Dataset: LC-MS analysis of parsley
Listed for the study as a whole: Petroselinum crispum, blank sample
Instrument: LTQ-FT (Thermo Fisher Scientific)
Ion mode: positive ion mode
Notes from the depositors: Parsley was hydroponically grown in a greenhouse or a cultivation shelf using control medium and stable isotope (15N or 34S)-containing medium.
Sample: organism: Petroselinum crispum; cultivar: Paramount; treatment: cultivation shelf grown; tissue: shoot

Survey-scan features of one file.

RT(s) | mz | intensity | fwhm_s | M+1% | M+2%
563 | 241.999 | 6.5e4 | 7 | - | -
570 | 257.977 | 8.6e4 | 13 | - | -
572 | 552.871 | 1.2e5 | 30 | - | -
572 | 789.810 | 7.0e4 | 13 | - | -
574 | 243.997 | 5.2e4 | 15 | - | -
574 | 368.605 | 4.5e4 | 17 | - | -
576 | 394.911 | 6.0e4 | 18 | - | -
578 | 638.883 | 6.2e4 | 13 | - | -
578 | 1121.421 | 5.3e4 | 17 | - | -
580 | 267.013 | 1.2e5 | 19 | - | -
580 | 552.914 | 4.7e4 | 20 | - | -
580 | 654.861 | 4.6e4 | 35 | - | -
580 | 538.936 | 4.4e4 | 24 | - | -
582 | 552.902 | 1.3e5 | 15 | - | -
582 | 266.016 | 1.0e5 | 24 | 26 | -
582 | 691.125 | 1.0e5 | 20 | - | -
582 | 424.955 | 8.3e4 | 25 | 29 | -
582 | 537.935 | 6.3e4 | 29 | - | -
582 | 789.857 | 6.2e4 | 19 | - | -
582 | 581.908 | 4.9e4 | 36 | - | -
582 | 425.312 | 4.6e4 | 6 | - | -
582 | 378.995 | 3.9e4 | 20 | - | -
582 | 425.318 | 3.6e4 | 15 | - | -
584 | 151.035 | 6.1e4 | 24 | - | -
584 | 749.423 | 4.2e4 | 20 | - | -
585 | 1105.750 | 1.2e5 | 40 | - | -
585 | 1343.879 | 1.0e5 | 23 | - | -
585 | 394.921 | 1.0e5 | 22 | - | -
585 | 460.743 | 8.3e4 | 11 | - | -
585 | 1348.918 | 8.0e4 | 23 | - | -
585 | 394.973 | 6.9e4 | 19 | - | -
585 | 639.885 | 6.2e4 | 29 | - | -
585 | 243.000 | 5.2e4 | 19 | - | -
585 | 450.224 | 5.1e4 | 35 | - | -
587 | 1382.167 | 1.2e5 | 31 | - | -
587 | 368.596 | 1.1e5 | 11 | - | -
587 | 921.460 | 9.1e4 | 15 | - | -
587 | 425.301 | 8.6e4 | 10 | - | -
587 | 192.061 | 7.7e4 | 22 | - | -
587 | 638.884 | 7.3e4 | 18 | - | -
587 | 218.984 | 5.6e4 | 27 | - | -
589 | 467.927 | 9.7e4 | 23 | - | -
589 | 368.601 | 9.1e4 | 23 | - | -
589 | 425.307 | 8.2e4 | 13 | - | -
589 | 520.715 | 7.9e4 | 40 | - | -
589 | 460.750 | 7.7e4 | 26 | - | -
589 | 426.953 | 5.9e4 | 24 | - | -
589 | 395.960 | 5.2e4 | 18 | - | -
589 | 296.969 | 4.5e4 | 25 | - | -
589 | 844.087 | 4.3e4 | 42 | - | -
589 | 539.932 | 4.1e4 | 36 | - | -
589 | 558.582 | 4.1e4 | 10 | - | -
589 | 655.863 | 3.8e4 | 16 | - | -
591 | 439.932 | 1.4e5 | 31 | - | -
591 | 213.018 | 7.0e4 | 16 | - | -
591 | 480.813 | 6.5e4 | 37 | - | -
591 | 553.912 | 6.2e4 | 27 | - | -
591 | 963.534 | 6.0e4 | 33 | - | -
591 | 243.997 | 6.0e4 | 18 | - | -
591 | 640.880 | 5.8e4 | 16 | - | -
591 | 451.071 | 5.1e4 | 35 | - | -
591 | 582.908 | 4.0e4 | 16 | - | -
591 | 598.885 | 3.6e4 | 16 | - | -
593 | 518.090 | 1.0e5 | 38 | - | -
593 | 460.737 | 8.1e4 | 29 | - | -
593 | 425.285 | 5.5e4 | 10 | - | -
593 | 517.594 | 5.4e4 | 36 | - | -
593 | 441.930 | 4.7e4 | 16 | - | -
593 | 234.961 | 3.9e4 | 33 | - | -
594 | 192.062 | 1.3e5 | 33 | - | -
594 | 610.567 | 1.2e5 | 35 | - | -
594 | 394.912 | 1.2e5 | 6 | - | -
594 | 563.835 | 1.2e5 | 38 | - | -
594 | 425.291 | 1.1e5 | 8 | - | -
594 | 1105.723 | 1.1e5 | 14 | - | -
594 | 368.585 | 1.0e5 | 8 | - | -
594 | 460.731 | 9.2e4 | 12 | - | -
594 | 483.904 | 7.7e4 | 18 | - | -
594 | 516.231 | 7.6e4 | 35 | - | -
594 | 559.450 | 7.6e4 | 35 | - | -
594 | 267.012 | 5.8e4 | 43 | - | -
594 | 670.711 | 5.6e4 | 16 | - | -
594 | 151.035 | 5.5e4 | 33 | - | -
594 | 410.950 | 5.1e4 | 16 | - | -
594 | 169.045 | 4.0e4 | 21 | - | -
596 | 847.068 | 1.4e5 | 35 | - | -
596 | 839.164 | 1.0e5 | 38 | - | -
596 | 921.423 | 1.0e5 | 8 | - | -
596 | 1353.997 | 9.8e4 | 25 | - | -
596 | 552.853 | 8.5e4 | 6 | - | -
596 | 394.973 | 7.9e4 | 8 | - | -
596 | 208.039 | 7.7e4 | 18 | - | -
596 | 520.339 | 6.9e4 | 37 | - | -
596 | 371.957 | 6.7e4 | 20 | - | -
596 | 499.881 | 6.4e4 | 8 | - | -
596 | 1118.869 | 6.3e4 | 29 | - | -
596 | 197.041 | 5.9e4 | 40 | - | -
596 | 151.035 | 5.8e4 | 7 | - | -
596 | 460.725 | 5.7e4 | 27 | - | -
596 | 197.040 | 5.5e4 | 35 | - | -
